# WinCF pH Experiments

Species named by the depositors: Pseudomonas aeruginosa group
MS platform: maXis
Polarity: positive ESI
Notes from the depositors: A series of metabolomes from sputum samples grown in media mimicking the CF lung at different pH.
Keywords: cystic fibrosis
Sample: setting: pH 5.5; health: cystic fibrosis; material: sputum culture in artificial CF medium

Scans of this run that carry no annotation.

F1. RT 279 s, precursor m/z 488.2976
m/z 140.1452 relInt 127;
m/z 175.0350 relInt 157;
m/z 216.1272 relInt 131;
m/z 313.2399 relInt 121;
m/z 335.0098 relInt 134;
m/z 391.2015 relInt 121;
m/z 414.2604 relInt 120;
m/z 421.7055 relInt 121;
m/z 470.2934 relInt 155;
m/z 488.2936 relInt 999

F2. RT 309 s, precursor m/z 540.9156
m/z 210.0683 relInt 232;
m/z 352.9479 relInt 755;
m/z 353.9494 relInt 143;
m/z 354.9463 relInt 900;
m/z 355.9511 relInt 152;
m/z 379.0331 relInt 999;
m/z 380.0321 relInt 213;
m/z 381.0305 relInt 806;
m/z 538.9143 relInt 139;
m/z 540.9152 relInt 442

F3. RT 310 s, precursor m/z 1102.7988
m/z 540.9126 relInt 684;
m/z 542.9121 relInt 381;
m/z 543.9129 relInt 272;
m/z 544.9187 relInt 213;
m/z 560.8964 relInt 811;
m/z 561.9033 relInt 555;
m/z 562.8964 relInt 999;
m/z 563.8965 relInt 211;
m/z 564.8917 relInt 541;
m/z 565.8920 relInt 239

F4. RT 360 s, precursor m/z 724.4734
m/z 283.1959 relInt 94;
m/z 291.2065 relInt 98;
m/z 310.2694 relInt 98;
m/z 311.0134 relInt 103;
m/z 437.1934 relInt 999;
m/z 437.2400 relInt 166;
m/z 438.2007 relInt 436;
m/z 512.0904 relInt 104;
m/z 569.0746 relInt 95;
m/z 641.0566 relInt 88

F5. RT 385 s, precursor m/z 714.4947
m/z 115.0789 relInt 171;
m/z 282.2803 relInt 999;
m/z 283.2834 relInt 339;
m/z 300.2898 relInt 228;
m/z 317.3238 relInt 204;
m/z 373.9709 relInt 157;
m/z 394.1797 relInt 154;
m/z 437.1955 relInt 598;
m/z 438.2003 relInt 190;
m/z 543.0012 relInt 161

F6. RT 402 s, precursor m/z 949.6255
m/z 104.1042 relInt 128;
m/z 124.9974 relInt 67;
m/z 184.0701 relInt 143;
m/z 425.7569 relInt 83;
m/z 453.0927 relInt 64;
m/z 496.3416 relInt 999;
m/z 497.3496 relInt 280;
m/z 498.2556 relInt 143;
m/z 518.3221 relInt 101;
m/z 519.3159 relInt 66

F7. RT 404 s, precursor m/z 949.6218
m/z 184.0693 relInt 122;
m/z 243.1200 relInt 65;
m/z 496.3398 relInt 999;
m/z 496.4392 relInt 77;
m/z 497.3422 relInt 279;
m/z 498.3618 relInt 74;
m/z 500.2815 relInt 62;
m/z 518.3264 relInt 91;
m/z 560.0253 relInt 65;
m/z 577.5131 relInt 65

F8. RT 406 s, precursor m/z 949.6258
m/z 104.1035 relInt 95;
m/z 184.0701 relInt 67;
m/z 476.2768 relInt 62;
m/z 478.3352 relInt 52;
m/z 496.3397 relInt 999;
m/z 497.3397 relInt 327;
m/z 498.2542 relInt 195;
m/z 498.3428 relInt 55;
m/z 499.2555 relInt 56;
m/z 520.3198 relInt 64

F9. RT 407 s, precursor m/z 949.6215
m/z 284.0056 relInt 41;
m/z 479.3523 relInt 66;
m/z 496.3384 relInt 999;
m/z 497.3418 relInt 287;
m/z 498.2586 relInt 65;
m/z 498.3499 relInt 110;
m/z 499.2623 relInt 46;
m/z 501.1861 relInt 41;
m/z 518.3273 relInt 65;
m/z 763.4927 relInt 41

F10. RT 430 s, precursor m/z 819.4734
m/z 184.0727 relInt 999;
m/z 321.1387 relInt 82;
m/z 355.1956 relInt 74;
m/z 421.2316 relInt 660;
m/z 421.2943 relInt 84;
m/z 422.2387 relInt 185;
m/z 424.2358 relInt 80;
m/z 504.3392 relInt 75;
m/z 520.2674 relInt 96;
m/z 592.2275 relInt 76

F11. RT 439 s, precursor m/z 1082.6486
m/z 341.3044 relInt 293;
m/z 342.3062 relInt 117;
m/z 421.2717 relInt 98;
m/z 464.3141 relInt 214;
m/z 465.3099 relInt 79;
m/z 482.3235 relInt 999;
m/z 483.3242 relInt 231;
m/z 504.3129 relInt 87;
m/z 505.3148 relInt 70;
m/z 524.3779 relInt 71

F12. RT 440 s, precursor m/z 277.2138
m/z 84.0849 relInt 81;
m/z 93.0316 relInt 79;
m/z 95.0867 relInt 74;
m/z 121.0283 relInt 243;
m/z 121.0385 relInt 209;
m/z 131.0838 relInt 121;
m/z 149.0234 relInt 999;
m/z 150.0281 relInt 74;
m/z 178.0780 relInt 72;
m/z 220.1232 relInt 74

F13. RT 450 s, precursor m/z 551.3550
m/z 104.1028 relInt 63;
m/z 173.0236 relInt 57;
m/z 184.0731 relInt 207;
m/z 258.2791 relInt 57;
m/z 271.2895 relInt 57;
m/z 301.1463 relInt 89;
m/z 316.7324 relInt 57;
m/z 367.3247 relInt 59;
m/z 368.3244 relInt 81;
m/z 551.3552 relInt 999

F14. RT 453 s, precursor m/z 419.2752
m/z 118.0838 relInt 97;
m/z 119.1598 relInt 90;
m/z 129.0863 relInt 86;
m/z 132.0984 relInt 94;
m/z 142.0509 relInt 84;
m/z 149.0508 relInt 94;
m/z 215.1408 relInt 177;
m/z 223.0466 relInt 135;
m/z 237.1567 relInt 98;
m/z 419.2773 relInt 999

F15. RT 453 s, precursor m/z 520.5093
m/z 104.1049 relInt 366;
m/z 124.9961 relInt 89;
m/z 184.0723 relInt 999;
m/z 264.2704 relInt 179;
m/z 265.2713 relInt 93;
m/z 282.2713 relInt 129;
m/z 465.0571 relInt 109;
m/z 479.0776 relInt 135;
m/z 517.3720 relInt 208;
m/z 518.3684 relInt 114

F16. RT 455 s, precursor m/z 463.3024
m/z 119.0880 relInt 232;
m/z 133.0840 relInt 142;
m/z 136.0641 relInt 132;
m/z 294.3116 relInt 352;
m/z 312.3237 relInt 208;
m/z 312.3571 relInt 145;
m/z 377.2350 relInt 134;
m/z 378.2029 relInt 132;
m/z 406.2799 relInt 134;
m/z 463.3025 relInt 999

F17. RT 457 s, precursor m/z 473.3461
m/z 120.0773 relInt 90;
m/z 133.0873 relInt 106;
m/z 136.9329 relInt 106;
m/z 175.0588 relInt 100;
m/z 184.0722 relInt 101;
m/z 188.0907 relInt 98;
m/z 211.0609 relInt 103;
m/z 249.1797 relInt 98;
m/z 402.1523 relInt 92;
m/z 473.3456 relInt 999

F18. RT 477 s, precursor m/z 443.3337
m/z 95.0809 relInt 143;
m/z 133.0599 relInt 152;
m/z 164.9288 relInt 154;
m/z 174.0504 relInt 150;
m/z 242.1736 relInt 235;
m/z 243.1452 relInt 165;
m/z 249.1611 relInt 145;
m/z 252.1666 relInt 152;
m/z 441.2507 relInt 161;
m/z 443.3310 relInt 999

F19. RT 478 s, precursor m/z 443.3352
m/z 118.0851 relInt 227;
m/z 143.9765 relInt 110;
m/z 184.0695 relInt 115;
m/z 187.1515 relInt 126;
m/z 261.1467 relInt 131;
m/z 272.9704 relInt 114;
m/z 280.2368 relInt 150;
m/z 400.3528 relInt 115;
m/z 441.3019 relInt 124;
m/z 443.3340 relInt 999

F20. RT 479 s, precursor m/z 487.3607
m/z 80.9466 relInt 110;
m/z 97.0958 relInt 104;
m/z 106.0736 relInt 112;
m/z 147.1133 relInt 109;
m/z 282.2603 relInt 110;
m/z 310.8035 relInt 133;
m/z 319.2603 relInt 104;
m/z 321.2453 relInt 116;
m/z 351.1841 relInt 104;
m/z 487.3654 relInt 999

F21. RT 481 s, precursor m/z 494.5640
m/z 101.0687 relInt 128;
m/z 157.0847 relInt 120;
m/z 184.0761 relInt 122;
m/z 203.1597 relInt 120;
m/z 275.1155 relInt 122;
m/z 312.3610 relInt 133;
m/z 379.4027 relInt 133;
m/z 404.8193 relInt 120;
m/z 413.3241 relInt 152;
m/z 494.5658 relInt 999

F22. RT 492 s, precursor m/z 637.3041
m/z 262.2493 relInt 120;
m/z 337.0269 relInt 267;
m/z 353.2690 relInt 123;
m/z 393.0872 relInt 376;
m/z 525.1759 relInt 384;
m/z 526.1918 relInt 140;
m/z 581.2437 relInt 999;
m/z 582.2429 relInt 270;
m/z 583.2523 relInt 151;
m/z 637.3027 relInt 122

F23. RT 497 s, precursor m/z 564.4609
m/z 135.0826 relInt 169;
m/z 203.1056 relInt 244;
m/z 236.0950 relInt 154;
m/z 270.2761 relInt 670;
m/z 271.2839 relInt 236;
m/z 321.2001 relInt 197;
m/z 332.2064 relInt 151;
m/z 333.1563 relInt 151;
m/z 548.4526 relInt 214;
m/z 564.4583 relInt 999

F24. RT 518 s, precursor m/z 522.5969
m/z 127.0906 relInt 55;
m/z 149.0191 relInt 55;
m/z 159.0190 relInt 62;
m/z 184.0733 relInt 101;
m/z 264.2658 relInt 64;
m/z 381.3360 relInt 67;
m/z 383.3533 relInt 126;
m/z 506.5544 relInt 55;
m/z 519.3786 relInt 55;
m/z 522.5972 relInt 999

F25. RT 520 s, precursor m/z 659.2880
m/z 119.0816 relInt 151;
m/z 267.1220 relInt 200;
m/z 280.2608 relInt 110;
m/z 302.1487 relInt 110;
m/z 323.1877 relInt 201;
m/z 415.1767 relInt 162;
m/z 502.4947 relInt 256;
m/z 520.5087 relInt 220;
m/z 583.2537 relInt 117;
m/z 659.2877 relInt 999

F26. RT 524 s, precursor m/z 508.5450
m/z 124.0813 relInt 70;
m/z 232.1236 relInt 79;
m/z 254.2835 relInt 105;
m/z 256.2665 relInt 122;
m/z 257.2693 relInt 68;
m/z 282.3172 relInt 76;
m/z 409.7422 relInt 72;
m/z 427.3254 relInt 72;
m/z 451.3274 relInt 84;
m/z 508.5491 relInt 999

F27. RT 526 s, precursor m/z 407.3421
m/z 95.0808 relInt 76;
m/z 124.0899 relInt 69;
m/z 184.0715 relInt 415;
m/z 185.0769 relInt 79;
m/z 264.2686 relInt 164;
m/z 266.9085 relInt 65;
m/z 360.2945 relInt 64;
m/z 361.2784 relInt 87;
m/z 405.2965 relInt 198;
m/z 407.3419 relInt 999

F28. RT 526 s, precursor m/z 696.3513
m/z 184.0736 relInt 96;
m/z 393.0828 relInt 66;
m/z 581.2417 relInt 366;
m/z 582.2492 relInt 100;
m/z 637.3060 relInt 445;
m/z 638.3102 relInt 139;
m/z 639.3090 relInt 67;
m/z 659.2866 relInt 999;
m/z 659.3765 relInt 74;
m/z 660.2917 relInt 168

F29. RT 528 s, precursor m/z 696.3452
m/z 393.0899 relInt 58;
m/z 525.1815 relInt 111;
m/z 581.2446 relInt 488;
m/z 582.2460 relInt 179;
m/z 637.3050 relInt 533;
m/z 638.3099 relInt 158;
m/z 639.3152 relInt 39;
m/z 659.2885 relInt 999;
m/z 659.3849 relInt 41;
m/z 660.2887 relInt 53

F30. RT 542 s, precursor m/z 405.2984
m/z 86.0935 relInt 687;
m/z 102.9844 relInt 616;
m/z 150.0243 relInt 678;
m/z 150.0889 relInt 606;
m/z 168.0647 relInt 624;
m/z 182.0853 relInt 606;
m/z 184.0740 relInt 651;
m/z 189.1118 relInt 598;
m/z 233.8926 relInt 669;
m/z 264.2693 relInt 999

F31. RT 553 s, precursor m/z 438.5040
m/z 95.0829 relInt 120;
m/z 105.0708 relInt 124;
m/z 127.1133 relInt 122;
m/z 129.0661 relInt 118;
m/z 132.1443 relInt 147;
m/z 153.1274 relInt 128;
m/z 163.1417 relInt 118;
m/z 305.1455 relInt 130;
m/z 431.2382 relInt 126;
m/z 438.5077 relInt 999

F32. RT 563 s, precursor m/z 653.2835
m/z 101.0248 relInt 218;
m/z 155.1796 relInt 197;
m/z 184.0701 relInt 267;
m/z 252.2663 relInt 563;
m/z 264.2686 relInt 999;
m/z 265.2716 relInt 189;
m/z 541.1602 relInt 285;
m/z 542.1617 relInt 236;
m/z 597.2170 relInt 306;
m/z 598.2227 relInt 291

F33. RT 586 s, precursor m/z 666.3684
m/z 264.2621 relInt 336;
m/z 271.2051 relInt 178;
m/z 335.1759 relInt 248;
m/z 373.2410 relInt 146;
m/z 509.1860 relInt 471;
m/z 510.1836 relInt 184;
m/z 565.2495 relInt 243;
m/z 566.2477 relInt 149;
m/z 621.3083 relInt 999;
m/z 622.3097 relInt 408

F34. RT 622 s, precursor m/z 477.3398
m/z 81.0681 relInt 917;
m/z 102.0664 relInt 732;
m/z 123.0800 relInt 720;
m/z 124.0861 relInt 999;
m/z 143.9906 relInt 825;
m/z 258.2760 relInt 848;
m/z 336.3828 relInt 743;
m/z 391.3036 relInt 778;
m/z 433.2925 relInt 871;
m/z 475.3263 relInt 917

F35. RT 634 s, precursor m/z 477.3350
m/z 91.0501 relInt 565;
m/z 101.0982 relInt 428;
m/z 109.0650 relInt 412;
m/z 120.0766 relInt 999;
m/z 124.0877 relInt 631;
m/z 125.1486 relInt 483;
m/z 433.3042 relInt 527;
m/z 474.5131 relInt 560;
m/z 475.3405 relInt 543;
m/z 475.3927 relInt 664

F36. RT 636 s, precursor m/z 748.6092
m/z 89.0578 relInt 40;
m/z 183.1129 relInt 52;
m/z 184.0721 relInt 999;
m/z 185.0723 relInt 71;
m/z 265.2448 relInt 48;
m/z 387.2895 relInt 40;
m/z 605.5473 relInt 111;
m/z 606.5537 relInt 129;
m/z 746.6018 relInt 57;
m/z 748.6158 relInt 96

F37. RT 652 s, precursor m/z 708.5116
m/z 184.0729 relInt 343;
m/z 495.2654 relInt 506;
m/z 496.2695 relInt 209;
m/z 551.3282 relInt 858;
m/z 552.3326 relInt 289;
m/z 607.3893 relInt 999;
m/z 608.3987 relInt 395;
m/z 609.3999 relInt 93;
m/z 663.4532 relInt 880;
m/z 664.4586 relInt 427

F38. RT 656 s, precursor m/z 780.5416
m/z 118.0844 relInt 276;
m/z 184.0727 relInt 999;
m/z 551.3311 relInt 364;
m/z 552.3289 relInt 148;
m/z 597.4908 relInt 233;
m/z 607.3896 relInt 564;
m/z 608.3986 relInt 372;
m/z 663.4523 relInt 763;
m/z 664.4592 relInt 204;
m/z 665.4637 relInt 156

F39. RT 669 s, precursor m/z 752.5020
m/z 89.1047 relInt 215;
m/z 184.0726 relInt 605;
m/z 185.0771 relInt 202;
m/z 495.2692 relInt 368;
m/z 551.3305 relInt 496;
m/z 552.3334 relInt 217;
m/z 607.3919 relInt 717;
m/z 608.3927 relInt 301;
m/z 663.4533 relInt 999;
m/z 664.4553 relInt 332

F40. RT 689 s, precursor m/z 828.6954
m/z 184.0742 relInt 800;
m/z 252.2677 relInt 376;
m/z 264.2681 relInt 886;
m/z 265.2736 relInt 230;
m/z 282.2798 relInt 300;
m/z 630.6181 relInt 707;
m/z 631.6241 relInt 516;
m/z 648.6276 relInt 999;
m/z 650.6310 relInt 214;
m/z 810.6886 relInt 405

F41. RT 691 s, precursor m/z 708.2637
m/z 184.0701 relInt 79;
m/z 607.3932 relInt 90;
m/z 663.4505 relInt 137;
m/z 664.4639 relInt 95;
m/z 667.2379 relInt 999;
m/z 668.2401 relInt 386;
m/z 669.2352 relInt 373;
m/z 670.2389 relInt 141;
m/z 705.6104 relInt 76;
m/z 708.2648 relInt 395

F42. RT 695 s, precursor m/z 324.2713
m/z 99.0063 relInt 135;
m/z 107.0852 relInt 95;
m/z 108.0790 relInt 103;
m/z 109.0982 relInt 98;
m/z 140.0488 relInt 108;
m/z 156.1469 relInt 92;
m/z 196.1105 relInt 101;
m/z 199.1508 relInt 101;
m/z 267.1686 relInt 93;
m/z 324.2726 relInt 999

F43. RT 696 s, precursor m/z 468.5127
m/z 109.1023 relInt 338;
m/z 137.1097 relInt 195;
m/z 278.1539 relInt 187;
m/z 296.3318 relInt 263;
m/z 304.1595 relInt 214;
m/z 450.4998 relInt 236;
m/z 451.5027 relInt 189;
m/z 466.4872 relInt 214;
m/z 466.5298 relInt 999;
m/z 468.5124 relInt 609

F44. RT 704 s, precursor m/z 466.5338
m/z 97.0605 relInt 154;
m/z 123.1264 relInt 144;
m/z 166.1026 relInt 133;
m/z 254.2834 relInt 140;
m/z 255.2948 relInt 148;
m/z 268.3135 relInt 144;
m/z 280.2999 relInt 135;
m/z 376.9406 relInt 152;
m/z 383.3665 relInt 135;
m/z 466.5396 relInt 999

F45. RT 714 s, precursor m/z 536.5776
m/z 102.0880 relInt 54;
m/z 254.2839 relInt 86;
m/z 281.0523 relInt 86;
m/z 282.2775 relInt 34;
m/z 282.3171 relInt 199;
m/z 284.2960 relInt 60;
m/z 286.3088 relInt 80;
m/z 299.0629 relInt 43;
m/z 534.5633 relInt 43;
m/z 536.5771 relInt 999

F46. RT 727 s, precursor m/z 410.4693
m/z 100.8788 relInt 175;
m/z 101.0686 relInt 380;
m/z 111.0836 relInt 202;
m/z 165.1121 relInt 172;
m/z 172.1668 relInt 382;
m/z 213.2318 relInt 194;
m/z 324.2225 relInt 183;
m/z 337.1702 relInt 194;
m/z 384.8965 relInt 180;
m/z 410.4702 relInt 999

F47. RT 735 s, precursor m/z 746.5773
m/z 184.0713 relInt 999;
m/z 184.1030 relInt 166;
m/z 185.0764 relInt 203;
m/z 308.2941 relInt 185;
m/z 335.2606 relInt 165;
m/z 605.5513 relInt 346;
m/z 606.5468 relInt 338;
m/z 607.5513 relInt 225;
m/z 743.6129 relInt 132;
m/z 744.6324 relInt 229

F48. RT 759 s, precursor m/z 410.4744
m/z 101.0671 relInt 102;
m/z 107.0485 relInt 145;
m/z 184.0764 relInt 113;
m/z 189.1232 relInt 91;
m/z 228.2343 relInt 148;
m/z 229.1957 relInt 89;
m/z 231.1711 relInt 89;
m/z 275.2352 relInt 97;
m/z 281.1466 relInt 99;
m/z 410.4739 relInt 999

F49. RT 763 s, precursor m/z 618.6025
m/z 111.0841 relInt 149;
m/z 252.2711 relInt 232;
m/z 264.2694 relInt 196;
m/z 291.2325 relInt 189;
m/z 296.3418 relInt 165;
m/z 310.3220 relInt 151;
m/z 379.2760 relInt 168;
m/z 498.3486 relInt 153;
m/z 615.5792 relInt 369;
m/z 618.5984 relInt 999

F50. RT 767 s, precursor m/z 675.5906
m/z 111.0794 relInt 535;
m/z 264.2704 relInt 875;
m/z 265.2705 relInt 921;
m/z 292.3100 relInt 816;
m/z 310.3064 relInt 587;
m/z 392.2198 relInt 431;
m/z 642.9188 relInt 451;
m/z 672.6213 relInt 999;
m/z 673.5696 relInt 933;
m/z 673.6170 relInt 627

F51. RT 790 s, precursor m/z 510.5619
m/z 101.0671 relInt 66;
m/z 254.2822 relInt 99;
m/z 256.2614 relInt 136;
m/z 258.2797 relInt 82;
m/z 284.2992 relInt 96;
m/z 286.3082 relInt 76;
m/z 492.5527 relInt 98;
m/z 493.5499 relInt 104;
m/z 508.5797 relInt 999;
m/z 510.5653 relInt 833

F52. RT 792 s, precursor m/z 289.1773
m/z 91.0520 relInt 259;
m/z 121.0640 relInt 157;
m/z 124.0842 relInt 999;
m/z 148.0869 relInt 301;
m/z 149.0842 relInt 146;
m/z 167.0828 relInt 155;
m/z 189.1338 relInt 267;
m/z 190.0991 relInt 244;
m/z 201.0986 relInt 151;
m/z 207.1232 relInt 295

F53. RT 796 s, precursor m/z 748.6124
m/z 95.0808 relInt 85;
m/z 184.0724 relInt 999;
m/z 185.0757 relInt 140;
m/z 193.0547 relInt 55;
m/z 204.0934 relInt 94;
m/z 265.2523 relInt 71;
m/z 267.2637 relInt 57;
m/z 604.5428 relInt 56;
m/z 605.5491 relInt 286;
m/z 606.5505 relInt 305
